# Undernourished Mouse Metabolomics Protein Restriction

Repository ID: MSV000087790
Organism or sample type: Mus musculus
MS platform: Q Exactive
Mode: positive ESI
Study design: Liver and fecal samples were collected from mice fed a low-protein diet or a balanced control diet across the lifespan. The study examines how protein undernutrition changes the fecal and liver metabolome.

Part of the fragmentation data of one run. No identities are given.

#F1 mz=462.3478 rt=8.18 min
81.0723 10
95.0886 12
109.1045 9
137.1003 9
150.0719 19
151.0799 80
164.0879 14
165.0961 100
166.0995 17
191.1126 14
205.1285 10
426.3625 14
444.3759 37
462.3460 71

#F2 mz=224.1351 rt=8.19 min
56.9442 22
72.9393 21
79.0567 19
91.0569 19
93.0727 65
97.9718 28
113.9672 100
121.0685 25
131.9781 20
141.9630 54
159.9740 69
165.0598 36
200.9782 18
224.1348 93

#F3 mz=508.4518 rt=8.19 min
67.0564 9
69.0720 15
81.0723 33
83.0880 10
95.0884 21
109.1046 13
123.1206 12
137.0639 9
151.0801 23
165.0960 33
167.0753 73
189.0967 11
427.3307 23
445.3442 100

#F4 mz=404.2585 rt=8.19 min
67.0563 21
69.0719 16
81.0722 24
83.0879 13
93.0727 9
95.0885 34
105.0728 13
109.1043 13
121.0685 11
121.1051 10
126.0258 40
165.0956 29
279.2399 100
404.2593 25

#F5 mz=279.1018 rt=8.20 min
57.0717 2
149.0278 32
173.0567 9
201.0526 30
213.7969 2
219.0635 39
279.1015 100

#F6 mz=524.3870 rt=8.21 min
60.0828 6
71.0751 2
81.0723 2
86.0990 29
95.0883 2
98.9872 2
104.1101 4
125.0037 19
165.0961 9
179.0756 2
184.0789 100
387.2996 5
443.3638 2
524.3864 4

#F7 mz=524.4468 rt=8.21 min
60.0828 6
71.0752 2
81.0723 3
86.0990 30
95.0883 3
98.9870 2
104.1105 2
125.0036 23
165.0957 12
184.0789 100
205.1281 2
387.2999 5
425.3535 3
443.3657 2

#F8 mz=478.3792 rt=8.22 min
81.0723 3
95.0882 3
109.1046 4
121.0683 4
136.0924 6
137.1003 10
149.1005 4
164.0883 24
165.0960 100
166.1002 4
205.1288 5
442.3576 9
460.3688 19
478.3796 36

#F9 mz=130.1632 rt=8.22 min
57.0719 9
72.9391 1
74.0259 2
74.0987 11
78.0012 12
84.0831 1
86.0089 2
86.0992 2
87.0067 49
88.1147 43
90.9506 1
96.0123 3
113.9672 9
130.1630 100

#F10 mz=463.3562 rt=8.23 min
69.0720 11
81.0724 15
95.0883 20
109.1047 10
151.0800 100
152.0833 9
165.0960 66
167.0751 36
177.0966 9
191.1123 25
205.1283 12
427.3329 12
445.3428 18
463.3529 13

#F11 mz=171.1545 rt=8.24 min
55.0562 20
72.0466 100
83.0881 23
89.0736 73
100.1147 5
140.8748 3
171.1543 86

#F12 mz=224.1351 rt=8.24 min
56.9442 20
72.9394 18
79.0566 17
91.0569 15
93.0728 61
97.9718 23
113.9672 100
121.0684 19
131.9782 19
141.9629 45
155.9795 14
159.9740 61
165.0597 29
224.1348 87

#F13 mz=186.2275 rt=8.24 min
57.0718 9
59.9425 2
74.0986 6
100.9703 2
116.9552 5
116.9755 2
117.9631 3
118.9708 10
119.9790 11
123.1204 2
128.1471 2
130.1631 17
134.9659 4
186.2273 100

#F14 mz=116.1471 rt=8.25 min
56.0515 1
57.0717 1
60.0465 1
60.0828 1
70.0672 3
71.0878 1
72.0462 1
72.0829 3
74.0987 47
81.0724 2
98.0741 1
98.0994 15
100.1147 1
116.1469 100

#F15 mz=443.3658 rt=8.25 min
67.0561 6
69.0718 7
95.0883 5
109.1042 11
121.1049 6
137.1008 6
149.1007 100
165.0961 35
179.0755 8
189.1332 6
202.8659 5
253.2596 5
443.3636 6

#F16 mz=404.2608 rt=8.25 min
81.0723 6
95.0884 11
122.0763 8
123.0841 10
135.0844 5
150.0722 19
151.0799 100
152.0879 7
164.0883 5
177.0969 5
189.0967 5
191.1125 17
279.2398 13
386.2920 13

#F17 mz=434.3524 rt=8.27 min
69.0721 6
81.0722 8
108.0602 6
109.0681 8
109.1046 6
121.0687 9
136.0560 23
137.0640 66
138.0718 20
150.0717 10
177.0965 46
398.3289 22
416.3407 100
434.3518 13

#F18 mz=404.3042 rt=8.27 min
95.0884 7
122.0763 8
123.0842 9
135.0847 4
150.0721 18
151.0799 100
152.0882 8
164.0880 4
187.1175 4
189.0968 4
191.1124 14
279.2395 5
386.2930 14
404.3038 81

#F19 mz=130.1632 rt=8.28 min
57.0718 11
74.0260 3
74.0986 10
76.9587 1
78.0011 6
84.0835 2
85.0671 1
86.0088 2
86.0993 1
87.0067 27
88.1148 44
96.0125 1
113.9670 7
130.1631 100

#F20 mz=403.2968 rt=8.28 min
69.0721 9
81.0724 18
95.0885 18
123.0847 8
129.0220 9
135.0845 20
149.0997 9
151.0803 100
165.0957 13
177.0965 47
191.1126 26
205.1288 22
329.4003 10
385.2853 16

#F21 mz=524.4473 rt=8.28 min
57.0719 7
60.0828 18
69.0720 8
81.0722 7
86.0991 47
95.0883 7
104.1102 100
121.0686 7
125.0038 28
139.0798 8
165.0963 26
184.0790 90
443.3636 8
461.3766 24

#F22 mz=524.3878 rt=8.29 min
57.0718 3
60.0828 16
71.0751 5
86.0990 47
98.9872 3
104.1102 100
121.0684 3
125.0037 25
139.0795 4
165.0962 5
184.0790 87
461.3763 8
506.3759 8
524.3869 35

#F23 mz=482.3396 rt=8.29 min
55.0561 5
57.0355 6
57.0719 28
62.0621 25
67.0562 7
69.0720 7
71.0877 20
81.0725 5
85.1038 7
95.0882 5
155.0146 6
310.3193 14
341.3153 100
421.2854 9

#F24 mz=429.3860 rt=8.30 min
55.0562 3
66.9047 2
67.0564 3
69.0723 2
72.9959 2
81.0722 4
83.0879 5
95.0886 3
109.1044 3
137.1003 11
149.1010 10
165.0961 100
205.1289 5
418.9498 2

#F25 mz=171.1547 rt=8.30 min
55.0561 23
72.0466 97
83.0881 25
83.9740 3
89.0736 87
100.1151 3
171.1544 100

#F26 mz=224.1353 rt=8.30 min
56.9442 22
58.0671 15
72.9393 19
79.0567 18
91.0569 18
93.0727 59
97.9718 29
113.9672 100
121.0685 23
131.9780 18
141.9629 50
159.9741 60
165.0595 34
224.1347 87

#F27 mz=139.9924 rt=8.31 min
55.0310 7
57.9368 14
58.0672 100
69.0720 12
70.0673 25
72.0829 6
80.8763 7
83.0629 39
116.9754 53
129.0770 6

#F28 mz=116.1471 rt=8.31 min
55.0561 1
57.0719 2
58.0669 1
60.0464 1
61.9178 1
70.0672 5
71.0878 1
72.0829 3
74.0987 44
85.0400 1
98.0745 1
98.0994 15
100.1149 2
116.1469 100

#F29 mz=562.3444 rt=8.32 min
50.9298 3
51.9542 3
86.0990 17
104.1102 100
255.7292 3
503.2686 20
562.3418 20

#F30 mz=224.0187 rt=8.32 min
56.9443 20
58.0671 12
72.9394 14
79.0566 22
91.0570 16
93.0727 61
97.9718 30
113.9672 100
121.0686 22
131.9785 22
141.9630 40
155.9793 14
159.9739 50
165.0597 35

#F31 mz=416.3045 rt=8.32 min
51.9382 4
91.9015 5
121.0681 9
136.0922 10
137.1004 18
164.0884 39
165.0961 100
198.8040 6
205.1297 8
297.2907 6
398.2914 7
416.3049 55

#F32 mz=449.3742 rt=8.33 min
67.0563 3
81.0723 3
95.0884 6
123.0844 7
150.0723 5
151.0800 100
152.0832 10
191.1125 18
192.1161 3
205.1284 4
413.3494 4
430.3562 3
431.3609 9
449.3725 10

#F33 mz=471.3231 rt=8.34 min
57.0718 11
71.0878 9
89.0625 7
98.9871 20
124.1649 5
160.9565 5
173.0275 8
471.3189 100

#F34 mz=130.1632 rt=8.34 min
57.0719 9
74.0258 2
74.0987 12
78.0011 7
84.0835 2
86.0088 2
86.0993 2
87.0067 27
88.1148 41
95.8662 1
96.0126 2
113.9670 6
126.0772 1
130.1631 100

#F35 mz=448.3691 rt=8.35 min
81.0725 4
95.0884 8
107.0523 4
122.0763 7
123.0841 9
150.0722 18
151.0800 100
152.0878 6
189.0969 10
191.1125 20
203.1131 4
412.3456 11
430.3569 32
448.3677 50

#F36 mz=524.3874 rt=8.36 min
57.0719 3
60.0828 16
69.0719 1
71.0751 5
71.0877 2
86.0990 49
95.0884 2
98.9869 3
104.1101 100
125.0037 24
165.0965 2
184.0789 89
506.3759 8
524.3868 43

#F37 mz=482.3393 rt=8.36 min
57.0354 6
57.0719 21
62.0621 29
69.0721 5
71.0876 18
85.1038 9
95.0884 7
98.9876 5
109.1043 4
155.0153 5
310.3200 12
341.3151 100
421.2851 7
464.3271 6

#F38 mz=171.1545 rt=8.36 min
55.0562 20
72.0466 100
76.9711 3
82.0621 3
83.0881 27
89.0736 90
171.1544 98

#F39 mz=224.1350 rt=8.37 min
56.9442 20
72.9393 18
79.0566 15
93.0727 56
97.9718 23
113.9672 100
121.0686 18
131.9784 22
141.9629 46
155.9790 15
159.9740 68
165.0595 29
200.9783 18
224.1349 86

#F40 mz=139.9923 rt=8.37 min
55.0310 8
57.9367 16
58.0671 100
69.0719 13
70.0672 17
72.0829 8
83.0629 39
116.9754 50
117.9687 8
123.0952 8

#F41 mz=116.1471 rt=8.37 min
55.0562 1
57.0718 1
60.0465 1
64.0004 1
70.0672 3
71.0876 1
72.0829 3
74.0986 48
81.0724 1
98.0994 15
100.1151 2
116.1469 100

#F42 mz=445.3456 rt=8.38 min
55.0562 11
69.0720 15
81.0724 16
95.0883 17
109.1046 14
149.1006 100
151.0799 92
165.0960 49
177.0964 33
189.0964 10
189.1321 13
191.1123 41
205.1285 22
427.3283 12

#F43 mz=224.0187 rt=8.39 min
56.9442 24
72.9393 16
79.0566 22
91.0570 19
93.0727 67
97.9717 27
113.9672 100
121.0684 24
131.9780 18
141.9629 58
155.9794 18
159.9741 64
165.0598 37
200.9782 18

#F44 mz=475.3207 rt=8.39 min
52.9319 1
89.0413 5
95.0885 1
117.0371 20
145.0328 50
149.0642 5
151.1353 1
153.8547 1
165.0959 2
177.0599 100
232.2602 2
250.1447 1
285.2366 1
303.8839 2

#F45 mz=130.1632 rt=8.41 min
53.0041 1
57.0718 9
70.0673 1
74.0258 2
74.0986 12
78.0013 5
84.0829 1
86.0088 1
86.0988 2
87.0067 23
88.1147 39
96.0122 2
113.9672 5
130.1630 100

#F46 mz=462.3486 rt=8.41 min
95.0883 5
107.0528 5
122.0764 8
123.0844 11
150.0720 19
151.0799 100
152.0877 6
165.0958 8
191.1123 21
223.0696 5
225.0492 9
299.0702 8
416.3392 12
462.3479 64

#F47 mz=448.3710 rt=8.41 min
57.0718 4
67.0562 4
89.0624 5
95.0886 8
107.0524 4
122.0766 8
123.0841 8
150.0722 21
151.0800 100
152.0883 7
191.1123 21
412.3458 5
430.3564 18
448.3682 64

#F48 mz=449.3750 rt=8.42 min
67.0563 3
81.0723 3
89.0624 3
95.0885 7
123.0845 6
150.0720 7
151.0800 100
152.0833 12
191.1126 15
205.1282 4
413.3521 4
430.3572 4
431.3603 10
449.3718 15

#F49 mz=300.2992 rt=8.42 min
55.0562 2
57.0719 14
62.0621 100
67.0564 3
71.0877 9
85.1036 4
95.0884 5
282.2868 5
283.2715 9
297.1667 2
300.2986 28

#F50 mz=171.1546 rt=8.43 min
51.9220 2
55.0562 20
72.0466 98
83.0880 33
89.0736 100
100.1152 4
110.8934 3
140.0171 3
165.1920 4
171.1544 94

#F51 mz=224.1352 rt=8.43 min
56.9442 20
72.9392 16
79.0566 17
93.0727 46
97.9718 22
113.9672 100
121.0685 16
131.9783 16
141.9630 49
155.9794 15
159.9739 57
165.0595 29
200.9782 14
224.1347 79

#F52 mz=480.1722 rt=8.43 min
73.0489 28
91.0601 17
167.0605 16
223.0703 66
225.0496 100
227.0294 11
267.0063 8
281.0590 7
283.0388 14
285.0184 9
297.0913 22
299.0706 71
355.0799 17
371.1124 9

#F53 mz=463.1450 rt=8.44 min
73.0490 31
91.0603 24
165.0961 9
167.0607 20
223.0702 62
225.0495 100
227.0284 12
267.0072 10
268.9848 6
283.0392 13
285.0184 10
297.0918 13
299.0706 82
355.0811 19

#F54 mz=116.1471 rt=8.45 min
55.0562 1
56.0516 1
57.0719 1
58.0672 1
60.0465 2
67.9970 1
70.0673 3
71.0876 1
72.0830 3
74.0987 46
81.0722 3
98.0995 17
100.1150 1
116.1469 100

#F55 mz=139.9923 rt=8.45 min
55.0311 11
57.9367 11
58.0671 100
69.0719 16
70.0673 22
72.0830 13
74.0986 12
83.0628 45
116.9750 30
117.8380 7
123.0958 11

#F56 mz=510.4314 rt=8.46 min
69.0718 10
81.0724 13
83.0882 6
95.0884 17
98.9699 6
109.1050 7
135.0852 9
149.1005 10
151.0801 100
177.0963 28
191.1122 60
195.0886 8
205.1285 21
429.3483 41

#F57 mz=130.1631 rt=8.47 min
51.0113 1
57.0718 9
58.0669 1
70.0673 1
74.0259 2
74.0986 11
78.0010 5
84.0834 2
86.0990 2
87.0067 24
88.1147 40
111.9887 1
113.9672 4
130.1630 100

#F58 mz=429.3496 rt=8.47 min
69.0720 15
81.0724 22
95.0882 19
109.1044 10
123.0841 11
135.0847 13
137.1003 12
149.1002 20
151.0799 100
165.0961 87
177.0965 56
191.1126 52
205.1287 39
429.3489 15

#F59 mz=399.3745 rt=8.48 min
55.0563 3
57.0720 4
69.0719 4
83.0880 4
111.1206 4
114.9092 4
135.0845 77
137.0640 5
160.0928 5
161.1008 18
174.7964 4
175.1171 100
189.1329 21
332.2113 5

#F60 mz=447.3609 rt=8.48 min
67.0563 6
69.0720 7
81.0724 15
95.0884 16
109.1047 7
123.0846 11
135.0843 9
151.0800 100
167.0753 13
177.0966 27
191.1125 42
205.1284 16
429.3488 8
430.3573 6

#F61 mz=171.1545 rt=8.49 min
55.0561 23
72.0466 100
83.0881 34
89.0736 94
97.0213 3
100.1153 9
157.9756 3
167.1700 3
171.1545 91

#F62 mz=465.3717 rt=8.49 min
55.0561 8
69.0721 14
81.0723 14
83.0879 8
95.0886 22
109.1046 13
123.0842 9
135.0846 11
151.0801 100
167.0754 13
177.0965 33
191.1126 47
205.1280 27
429.3478 12

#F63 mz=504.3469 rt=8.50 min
67.0565 11
69.0721 10
81.0723 26
93.0727 20
95.0884 39
105.0732 11
107.0887 18
109.1045 26
121.1047 25
123.1206 18
133.1047 9
169.0906 9
197.0868 100
237.1191 10

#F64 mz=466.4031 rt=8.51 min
55.0562 3
67.0564 3
69.0721 3
81.0722 4
84.0833 7
95.0884 5
98.9870 2
123.0842 7
151.0799 100
294.3240 23
312.3354 12
413.3544 3
431.3641 6
448.3318 9

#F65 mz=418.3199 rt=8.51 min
95.0882 3
109.1046 5
119.0890 3
121.0685 10
136.0924 12
137.1003 12
149.1006 3
164.0882 35
165.0960 100
166.1003 3
177.0965 3
205.1288 8
400.3077 13
418.3199 77

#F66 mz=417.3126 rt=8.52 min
55.0562 10
69.0720 12
81.0724 14
93.0726 10
95.0882 14
135.0847 12
137.1003 11
149.1005 19
165.0960 100
175.1171 10
177.0967 15
205.1287 11
399.3014 25
417.3131 18

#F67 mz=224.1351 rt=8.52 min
56.9442 18
72.9393 20
79.0566 19
93.0727 44
97.9717 29
113.9672 100
121.0686 18
131.9785 18
141.9630 41
155.9795 18
159.9741 47
165.0600 25
200.9789 14
224.1349 67

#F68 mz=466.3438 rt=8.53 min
55.0562 7
57.0719 7
67.0564 5
69.0720 5
84.0832 13
95.0883 9
98.9870 7
123.0844 6
151.0799 100
155.0154 6
294.3243 71
312.3356 31
448.3302 26
466.3441 48

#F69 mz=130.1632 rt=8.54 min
57.0718 10
74.0258 1
74.0987 10
78.0012 4
84.0832 1
86.0989 2
87.0067 21
88.1147 39
96.0122 3
112.0791 1
113.9671 5
130.1630 100

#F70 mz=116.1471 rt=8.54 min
55.0563 1
56.0513 1
57.0719 1
70.0672 4
71.0878 1
72.0466 1
72.0828 4
74.0986 48
81.0723 2
98.0994 19
100.1151 2
116.1470 100

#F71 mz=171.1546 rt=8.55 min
55.0561 15
72.0466 99
83.0880 28
89.0736 100
99.9861 3
100.1152 6
132.0673 4
171.1544 94

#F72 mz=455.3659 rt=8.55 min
55.0561 10
69.0720 11
81.0723 8
83.0881 6
93.0726 7
95.0883 12
107.0887 18
109.1043 9
121.0684 9
121.1046 6
175.0800 7
289.1889 6
315.2412 14
455.3653 100

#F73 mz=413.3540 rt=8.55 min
55.0561 15
69.0720 27
81.0724 13
95.0885 15
123.0841 12
149.1006 13
151.0800 100
165.0960 69
177.0962 23
179.1119 12
189.0973 10
191.1126 31
205.1284 43
413.3531 71

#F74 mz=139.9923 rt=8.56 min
55.0309 8
57.9367 5
58.0671 100
68.1002 4
69.0720 16
70.0672 25
72.0830 8
83.0627 40
97.0794 5
116.9755 32
122.0735 5
123.0951 8

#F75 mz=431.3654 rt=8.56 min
69.0720 16
81.0723 14
83.0880 10
95.0883 17
105.0731 15
123.0842 9
149.1007 40
151.0799 100
165.0959 15
177.0963 16
189.1328 22
191.1126 20
205.1289 9
413.3537 11

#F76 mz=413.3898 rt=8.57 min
55.0562 9
69.0720 14
81.0723 9
95.0884 10
149.1006 100
151.0800 52
165.0960 35
174.1093 14
175.1169 11
177.0962 11
179.1117 9
189.1331 88
191.1124 18
205.1284 27

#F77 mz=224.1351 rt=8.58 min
56.9442 24
72.9392 18
79.0566 14
93.0727 48
97.9718 29
113.9672 100
121.0684 18
131.9784 21
141.9630 43
155.9794 18
159.9741 48
165.0598 25
200.9790 17
224.1349 67

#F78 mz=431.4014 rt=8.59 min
69.0721 8
81.0724 5
93.0727 5
95.0884 4
105.0731 5
121.1046 5
149.1007 100
151.0800 34
165.0971 6
175.1170 4
177.0963 5
189.1331 50
191.1124 7
413.3963 6

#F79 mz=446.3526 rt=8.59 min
95.0885 6
107.0525 8
122.0768 6
123.0844 8
135.0848 7
150.0721 18
151.0800 100
164.0881 7
165.0960 20
191.1122 16
388.3088 7
416.3388 8
428.3392 41
446.3524 20

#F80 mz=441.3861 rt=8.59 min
55.0561 44
67.0563 45
69.0720 64
81.0723 88
93.0728 74
95.0885 100
105.0730 48
107.0887 59
109.1047 89
119.0892 64
121.1050 57
135.1208 64
161.1008 41
423.3791 73

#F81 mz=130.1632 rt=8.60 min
57.0718 11
72.0829 1
74.0260 1
74.0987 11
78.0010 4
84.0833 1
86.0992 2
87.0068 19
88.1147 45
113.9672 4
130.1630 100

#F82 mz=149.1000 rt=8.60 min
79.0565 8
91.0567 6
93.0727 19
105.0731 14
107.8744 3
121.1048 20
149.1006 100

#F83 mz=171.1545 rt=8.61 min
50.9282 3
55.0562 20
72.0466 100
83.0880 30
89.0736 87
100.1151 11
171.1542 90

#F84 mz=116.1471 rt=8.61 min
57.0718 1
60.0463 2
70.0673 5
71.0877 1
72.0830 3
74.0986 48
79.0565 1
81.0724 3
98.0994 23
100.1151 2
116.1469 100

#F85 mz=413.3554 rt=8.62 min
57.0718 2
69.0720 2
79.0567 1
91.0567 2
93.0727 5
105.0731 3
121.1049 6
149.1006 100
159.0851 2
161.1371 1
174.1092 15
175.1170 10
189.1331 91
203.1491 6

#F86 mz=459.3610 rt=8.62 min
55.0561 12
69.0720 20
81.0723 13
95.0885 11
107.0887 9
109.1047 10
137.1003 11
149.1006 18
165.0960 100
177.0964 11
191.1119 8
205.1281 11
441.3489 19
459.3584 10

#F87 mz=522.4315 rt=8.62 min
69.0721 19
81.0722 16
83.0875 8
95.0883 11
97.1042 14
109.1044 13
149.1010 9
163.1168 11
165.0960 100
177.0963 11
191.1124 8
205.1288 13
441.3501 46
459.3603 62

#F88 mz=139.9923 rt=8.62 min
55.0309 10
57.9367 7
58.0671 100
69.0720 10
70.0673 18
72.0830 6
83.0628 39
97.0790 6
98.0873 5
116.9751 27
123.0952 7

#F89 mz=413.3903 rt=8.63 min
57.0718 2
69.0720 2
79.0566 2
93.0726 5
105.0731 2
119.0894 1
121.1049 6
149.1006 100
174.1093 15
175.1170 11
188.1249 2
189.1331 92
203.1490 6
413.3894 9

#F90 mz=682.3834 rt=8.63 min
57.0718 55
83.0516 55
91.0569 16
147.1215 39
165.0961 35
175.0210 10
239.0527 8
337.0338 58
393.0973 26
469.1301 14
525.1957 30
581.2624 52
637.3248 100
682.3805 13

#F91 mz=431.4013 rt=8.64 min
55.0561 7
57.0718 8
69.0720 8
71.0876 4
93.0726 5
97.1042 6
105.0730 7
121.1047 6
137.1003 7
149.1006 100
151.0799 14
165.0960 51
189.1331 46
413.3885 8
